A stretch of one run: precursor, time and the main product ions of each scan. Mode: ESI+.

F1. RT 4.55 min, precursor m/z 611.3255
<pre>
• 611.3252 ... 100
• 608.3161 ... 19
• 608.8164 ... 16
• 609.3143 ... 11
• 525.2925 ... 4
• 586.3011 ... 3
• 393.2118 ... 3
• 349.1784 ... 3
• 261.1291 ... 3
• 133.0892 ... 3
</pre>

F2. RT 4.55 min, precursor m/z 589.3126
<pre>
• 589.3101 ... 100
• 586.3008 ... 13
• 586.8057 ... 13
• 133.0893 ... 9
• 587.3052 ... 9
• 177.1120 ... 7
• 393.2119 ... 6
• 437.2320 ... 5
• 111.0446 ... 5
</pre>

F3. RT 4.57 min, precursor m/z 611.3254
<pre>
• 611.3246 ... 100
• 608.8146 ... 12
• 608.3212 ... 11
• 609.3164 ... 8
• 217.1071 ... 3
• 437.2381 ... 3
• 481.2608 ... 3
• 393.2113 ... 3
• 438.2280 ... 3
• 261.1339 ... 3
• 205.0883 ... 2
• 586.8120 ... 2
• 243.1262 ... 2
• 609.8123 ... 2
</pre>

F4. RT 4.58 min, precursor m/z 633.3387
<pre>
• 633.3368 ... 100
• 630.8364 ... 16
• 630.3241 ... 16
• 631.3257 ... 16
• 481.2633 ... 6
• 608.3118 ... 6
• 525.2880 ... 5
• 631.8049 ... 5
</pre>

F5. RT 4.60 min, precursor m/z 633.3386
<pre>
• 633.3369 ... 100
• 630.3314 ... 16
• 630.8290 ... 10
• 631.3300 ... 7
• 393.2123 ... 6
• 631.8242 ... 6
• 133.0845 ... 6
• 177.1146 ... 3
• 261.1286 ... 3
• 608.8193 ... 3
• 608.3242 ... 2
• 349.1757 ... 2
• 437.2286 ... 2
• 481.2605 ... 2
• 305.1549 ... 2
</pre>

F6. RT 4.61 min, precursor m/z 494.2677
<pre>
• 494.2692 ... 100
• 144.0782 ... 13
• 492.7560 ... 13
• 491.2529 ... 12
• 492.2599 ... 12
</pre>

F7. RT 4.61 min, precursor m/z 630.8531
<pre>
• 437.2367 ... 100
• 217.1075 ... 77
• 133.0872 ... 71
• 481.2560 ... 69
• 305.1571 ... 59
• 525.2864 ... 56
• 189.0437 ... 39
• 261.1309 ... 35
</pre>

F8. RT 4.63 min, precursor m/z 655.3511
<pre>
• 655.3519 ... 100
• 652.3433 ... 17
• 652.8407 ... 12
• 653.3447 ... 9
• 393.2112 ... 6
• 133.0851 ... 5
• 305.1588 ... 5
• 653.8511 ... 5
• 349.1819 ... 4
• 437.2290 ... 4
• 261.1293 ... 4
• 113.0668 ... 3
</pre>

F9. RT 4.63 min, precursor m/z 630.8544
<pre>
• 133.0874 ... 100
• 437.2360 ... 98
• 305.1628 ... 46
• 393.2076 ... 45
• 199.0946 ... 43
• 481.2570 ... 40
• 349.1803 ... 39
• 261.1302 ... 36
• 628.7655 ... 28
</pre>

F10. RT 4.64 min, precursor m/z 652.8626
<pre>
• 133.0883 ... 100
• 437.2359 ... 99
• 481.2657 ... 99
• 243.1226 ... 96
• 438.2334 ... 77
• 233.0680 ... 76
• 261.1286 ... 70
• 349.1883 ... 69
• 630.8190 ... 65
• 177.1130 ... 55
• 482.2695 ... 55
• 144.0758 ... 53
</pre>

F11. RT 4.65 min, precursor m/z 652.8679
<pre>
• 261.1295 ... 100
• 349.1858 ... 73
• 133.0858 ... 66
• 393.2082 ... 64
• 437.2356 ... 59
• 305.1608 ... 51
• 481.2625 ... 43
• 217.1020 ... 41
• 525.2900 ... 39
• 630.3333 ... 39
• 177.1127 ... 37
• 287.1435 ... 32
• 365.1470 ... 30
• 526.2922 ... 27
</pre>

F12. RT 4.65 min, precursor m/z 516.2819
<pre>
• 516.2837 ... 100
• 514.2687 ... 14
• 514.7697 ... 11
• 513.7730 ... 9
• 513.2659 ... 9
</pre>

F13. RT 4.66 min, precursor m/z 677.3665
<pre>
• 677.3621 ... 100
• 674.3548 ... 17
• 674.8512 ... 11
• 675.3575 ... 9
• 133.0870 ... 7
• 437.2423 ... 5
• 393.2080 ... 5
• 349.1883 ... 4
</pre>

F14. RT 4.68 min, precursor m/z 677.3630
<pre>
• 677.3663 ... 100
• 674.3552 ... 11
• 674.8548 ... 9
• 675.3588 ... 6
• 133.0891 ... 3
• 525.2996 ... 3
• 437.2332 ... 2
• 261.1332 ... 2
• 305.1587 ... 2
• 349.1858 ... 2
• 675.8526 ... 2
• 481.2619 ... 2
</pre>

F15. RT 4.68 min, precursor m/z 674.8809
<pre>
• 133.0873 ... 100
• 481.2592 ... 78
• 437.2369 ... 68
• 349.1830 ... 60
• 653.3508 ... 59
• 482.2525 ... 45
• 217.1081 ... 45
• 233.0647 ... 36
</pre>

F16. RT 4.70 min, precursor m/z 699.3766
<pre>
• 699.3773 ... 100
• 696.3605 ... 17
• 697.3646 ... 12
• 696.8694 ... 7
• 133.0881 ... 5
• 393.2131 ... 5
• 525.2846 ... 4
• 261.1297 ... 4
• 305.1540 ... 3
• 349.1830 ... 3
</pre>

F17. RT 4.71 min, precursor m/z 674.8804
<pre>
• 133.0876 ... 100
• 481.2595 ... 95
• 525.2875 ... 76
• 569.3102 ... 64
• 177.1134 ... 62
• 437.2299 ... 56
• 131.0705 ... 55
• 261.1295 ... 54
• 652.3560 ... 48
• 393.2094 ... 44
</pre>

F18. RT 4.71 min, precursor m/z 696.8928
<pre>
• 133.0835 ... 100
• 437.2337 ... 92
• 393.2114 ... 69
• 349.1845 ... 52
• 675.3470 ... 49
• 481.2606 ... 47
• 525.2795 ... 47
• 195.1249 ... 42
• 305.1601 ... 41
</pre>

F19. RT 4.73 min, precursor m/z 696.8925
<pre>
• 133.0876 ... 100
• 437.2424 ... 76
• 481.2600 ... 73
• 177.1190 ... 69
• 525.2886 ... 67
• 393.2082 ... 57
• 261.1335 ... 46
• 349.1849 ... 46
• 217.1040 ... 37
• 569.3055 ... 35
</pre>

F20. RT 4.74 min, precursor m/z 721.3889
<pre>
• 721.3907 ... 100
• 718.3834 ... 17
• 718.8834 ... 13
• 719.3835 ... 8
• 393.2027 ... 5
• 133.0862 ... 5
• 437.2343 ... 5
</pre>

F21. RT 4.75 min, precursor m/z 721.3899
<pre>
• 721.3885 ... 100
• 718.3807 ... 18
• 718.8810 ... 14
• 719.3860 ... 12
• 719.8782 ... 6
• 481.2658 ... 4
</pre>

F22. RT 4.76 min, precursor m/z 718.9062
<pre>
• 437.2313 ... 100
• 133.0856 ... 91
• 349.1843 ... 69
• 481.2719 ... 62
</pre>

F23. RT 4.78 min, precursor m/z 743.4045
<pre>
• 743.4056 ... 100
• 740.3989 ... 19
• 740.8807 ... 11
• 741.4022 ... 7
• 437.2307 ... 5
• 133.0870 ... 4
• 173.0788 ... 4
</pre>

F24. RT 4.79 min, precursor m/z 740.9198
<pre>
• 133.0868 ... 100
• 437.2415 ... 92
• 177.1106 ... 74
• 525.2830 ... 70
• 305.1554 ... 63
</pre>

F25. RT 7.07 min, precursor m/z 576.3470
<pre>
• 576.3448 ... 100
• 435.2221 ... 12
• 391.1956 ... 12
• 569.3085 ... 10
• 479.2498 ... 10
• 303.1414 ... 10
• 481.2668 ... 9
• 523.2728 ... 8
• 348.1679 ... 8
• 349.1789 ... 7
• 568.3043 ... 6
• 271.1308 ... 5
• 347.1704 ... 5
• 259.1145 ... 5
• 437.2325 ... 5
• 567.2966 ... 5
</pre>

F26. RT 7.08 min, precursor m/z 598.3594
<pre>
• 598.3587 ... 100
• 523.2689 ... 16
• 479.2503 ... 14
• 435.2239 ... 11
• 391.1968 ... 11
• 347.1678 ... 9
• 569.3192 ... 9
• 567.2993 ... 8
• 135.1197 ... 8
• 481.2661 ... 7
• 437.2347 ... 7
• 133.0887 ... 6
• 525.2966 ... 5
• 136.1258 ... 5
</pre>

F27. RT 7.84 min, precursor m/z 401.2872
<pre>
• 401.2877 ... 100
• 296.2949 ... 72
• 297.2980 ... 35
• 298.3024 ... 4
• 281.2459 ... 3
</pre>

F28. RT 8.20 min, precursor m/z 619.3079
<pre>
• 619.3082 ... 100
• 499.3664 ... 4
</pre>

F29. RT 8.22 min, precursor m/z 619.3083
<pre>
• 619.3081 ... 100
• 499.3642 ... 8
• 617.3660 ... 4
• 500.3696 ... 4
</pre>

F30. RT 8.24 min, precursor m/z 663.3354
<pre>
• 663.3345 ... 100
• 543.3905 ... 6
• 544.3891 ... 4
</pre>

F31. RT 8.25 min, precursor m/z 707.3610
<pre>
• 707.3588 ... 100
• 607.4415 ... 5
</pre>

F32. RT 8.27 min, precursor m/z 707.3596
<pre>
• 707.3604 ... 100
• 606.4278 ... 5
• 587.4053 ... 4
• 319.1945 ... 4
</pre>

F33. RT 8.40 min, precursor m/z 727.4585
<pre>
• 727.4573 ... 100
</pre>

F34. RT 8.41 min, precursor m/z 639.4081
<pre>
• 639.4065 ... 100
• 553.2921 ... 3
</pre>

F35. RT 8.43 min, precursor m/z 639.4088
<pre>
• 639.4072 ... 100
• 553.2919 ... 4
</pre>

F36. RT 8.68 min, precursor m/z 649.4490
<pre>
• 649.4493 ... 100
</pre>

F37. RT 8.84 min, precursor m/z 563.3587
<pre>
• 563.3576 ... 100
• 561.3952 ... 22
• 333.1872 ... 6
• 133.0874 ... 5
</pre>

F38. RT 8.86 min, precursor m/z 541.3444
<pre>
• 541.3432 ... 100
• 144.0772 ... 5
• 283.2659 ... 4
• 340.3211 ... 4
• 333.1844 ... 4
• 539.3494 ... 3
• 133.0880 ... 3
</pre>

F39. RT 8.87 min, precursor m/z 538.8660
<pre>
• 177.1140 ... 100
• 289.1613 ... 78
• 144.0754 ... 65
• 188.1034 ... 63
• 133.0865 ... 50
</pre>

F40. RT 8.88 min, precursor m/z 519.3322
<pre>
• 519.3312 ... 100
• 517.3721 ... 29
• 177.1147 ... 9
• 144.0759 ... 8
• 516.8192 ... 8
• 333.1902 ... 7
• 289.1586 ... 6
• 516.3171 ... 5
• 385.1769 ... 4
• 133.0869 ... 4
</pre>

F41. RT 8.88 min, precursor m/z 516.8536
<pre>
• 177.1131 ... 100
• 166.0939 ... 74
• 377.2115 ... 74
• 144.0780 ... 63
• 133.0874 ... 59
• 333.1924 ... 48
• 289.1624 ... 45
• 419.2290 ... 37
</pre>

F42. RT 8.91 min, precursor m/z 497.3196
<pre>
• 497.3181 ... 100
• 494.3069 ... 7
• 494.8122 ... 6
• 133.0866 ... 4
• 177.1117 ... 4
• 144.0752 ... 3
• 289.1653 ... 3
• 333.1860 ... 3
</pre>

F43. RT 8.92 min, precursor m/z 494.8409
<pre>
• 333.1867 ... 100
• 427.2141 ... 74
• 144.0796 ... 65
• 419.2248 ... 62
• 166.0877 ... 56
• 481.2666 ... 51
• 133.0859 ... 50
• 177.1130 ... 48
• 428.2115 ... 40
• 420.2281 ... 38
</pre>

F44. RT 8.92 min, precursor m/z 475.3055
<pre>
• 475.3060 ... 100
• 473.3447 ... 28
• 221.1422 ... 6
• 282.2793 ... 5
</pre>

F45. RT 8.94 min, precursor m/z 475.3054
<pre>
• 475.3057 ... 100
• 473.3468 ... 13
• 133.0862 ... 8
• 177.1123 ... 6
• 282.2774 ... 5
• 377.2153 ... 5
• 472.2982 ... 4
• 289.1646 ... 4
</pre>

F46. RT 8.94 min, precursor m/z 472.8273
<pre>
• 333.1904 ... 100
• 133.0868 ... 98
• 177.1136 ... 87
• 377.2161 ... 68
• 282.2832 ... 50
• 399.2712 ... 50
</pre>

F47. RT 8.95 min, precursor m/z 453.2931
<pre>
• 453.2920 ... 100
• 133.0864 ... 16
• 177.1106 ... 7
</pre>

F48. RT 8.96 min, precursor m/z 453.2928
<pre>
• 453.2918 ... 100
• 419.2296 ... 6
• 377.2180 ... 6
• 450.2848 ... 6
• 450.7837 ... 5
• 177.1169 ... 4
</pre>

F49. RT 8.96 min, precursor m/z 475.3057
<pre>
• 475.3055 ... 100
• 473.3480 ... 24
• 282.2801 ... 12
• 177.1148 ... 11
• 472.2862 ... 10
</pre>

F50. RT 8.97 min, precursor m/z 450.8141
<pre>
• 133.0857 ... 100
• 333.1914 ... 90
• 166.0907 ... 84
• 428.7679 ... 81
</pre>

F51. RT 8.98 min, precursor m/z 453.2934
<pre>
• 453.2917 ... 100
• 450.7806 ... 16
• 177.1130 ... 12
• 437.2307 ... 12
</pre>

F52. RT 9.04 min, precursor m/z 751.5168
<pre>
• 751.5176 ... 100
</pre>

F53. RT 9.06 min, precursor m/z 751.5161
<pre>
• 751.5173 ... 100
• 751.4285 ... 2
</pre>

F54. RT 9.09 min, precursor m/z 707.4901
<pre>
• 707.4904 ... 100
</pre>

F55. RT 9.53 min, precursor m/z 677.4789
<pre>
• 677.4785 ... 100
• 283.2635 ... 6
</pre>

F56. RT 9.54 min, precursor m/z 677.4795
<pre>
• 677.4781 ... 100
</pre>

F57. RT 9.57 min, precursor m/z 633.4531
<pre>
• 633.4552 ... 100
• 283.2602 ... 3
</pre>

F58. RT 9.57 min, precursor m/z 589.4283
<pre>
• 589.4257 ... 100
• 411.3602 ... 4
</pre>

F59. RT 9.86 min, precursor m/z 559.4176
<pre>
• 559.4176 ... 100
</pre>

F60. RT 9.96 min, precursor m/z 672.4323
<pre>
• 672.4332 ... 100
• 133.0856 ... 8
• 144.0786 ... 7
• 177.1109 ... 6
• 375.2060 ... 6
</pre>

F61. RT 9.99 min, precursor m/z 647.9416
<pre>
• 166.0864 ... 100
• 177.1144 ... 81
• 133.0863 ... 67
• 144.0774 ... 65
• 333.1866 ... 50
</pre>

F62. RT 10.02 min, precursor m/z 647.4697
<pre>
• 647.4707 ... 100
• 144.0759 ... 1
</pre>

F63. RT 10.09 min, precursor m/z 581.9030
<pre>
• 283.2620 ... 100
• 177.1131 ... 59
• 133.0875 ... 45
• 377.2142 ... 44
• 144.0778 ... 40
• 166.0927 ... 28
• 221.1384 ... 26
• 333.1841 ... 25
</pre>

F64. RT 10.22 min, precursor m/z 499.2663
<pre>
• 499.2667 ... 100
• 496.8286 ... 18
• 496.3297 ... 16
• 142.9378 ... 10
</pre>

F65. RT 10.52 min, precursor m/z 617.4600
<pre>
• 617.4601 ... 100
• 597.3876 ... 2
</pre>

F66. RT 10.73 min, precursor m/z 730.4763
<pre>
• 730.4753 ... 100
• 144.0791 ... 13
• 133.0842 ... 10
• 728.4919 ... 7
• 177.1094 ... 5
• 166.0904 ... 4
</pre>

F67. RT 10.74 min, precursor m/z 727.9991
<pre>
• 177.1107 ... 100
• 133.0863 ... 71
• 144.0757 ... 63
• 166.0915 ... 58
• 188.1034 ... 58
• 115.0784 ... 47
• 210.1154 ... 31
• 421.2368 ... 28
• 377.2204 ... 27
</pre>

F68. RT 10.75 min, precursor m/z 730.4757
<pre>
• 730.4762 ... 100
• 333.1874 ... 7
• 144.0777 ... 6
• 133.0845 ... 5
• 177.1127 ... 5
</pre>

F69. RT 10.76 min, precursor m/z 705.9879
<pre>
• 144.0774 ... 100
• 177.1146 ... 67
• 133.0872 ... 65
• 188.1025 ... 45
• 333.1889 ... 35
• 166.0906 ... 32
• 421.2505 ... 25
• 375.2063 ... 24
</pre>

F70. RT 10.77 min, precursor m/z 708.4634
<pre>
• 708.4639 ... 100
• 144.0779 ... 7
• 188.1034 ... 5
• 166.0892 ... 5
• 133.0874 ... 4
• 177.1143 ... 4
• 421.2526 ... 3
• 701.3972 ... 3
</pre>

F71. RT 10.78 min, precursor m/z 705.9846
<pre>
• 133.0869 ... 100
• 377.2159 ... 99
• 177.1153 ... 78
• 166.0900 ... 58
• 144.0780 ... 51
• 210.1168 ... 49
• 221.1354 ... 49
• 421.2375 ... 43
</pre>

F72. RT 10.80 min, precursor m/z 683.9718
<pre>
• 133.0868 ... 100
• 144.0780 ... 99
• 166.0891 ... 80
• 177.1133 ... 67
• 188.1040 ... 48
• 221.1363 ... 41
• 435.2168 ... 40
• 421.2372 ... 37
• 377.2114 ... 34
• 117.0913 ... 29
• 657.3617 ... 27
</pre>

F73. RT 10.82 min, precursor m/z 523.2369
<pre>
• 523.2377 ... 100
</pre>

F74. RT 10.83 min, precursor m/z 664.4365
<pre>
• 664.4356 ... 100
• 166.0903 ... 4
• 177.1126 ... 4
• 377.2149 ... 4
• 144.0785 ... 3
• 551.3001 ... 3
• 333.1887 ... 3
• 334.1916 ... 2
• 133.0860 ... 2
</pre>

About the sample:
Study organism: Homo sapiens
Instrument: maXis
Material: child mattress dust
Health: no asthma
Data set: Mattress Dust
Accession: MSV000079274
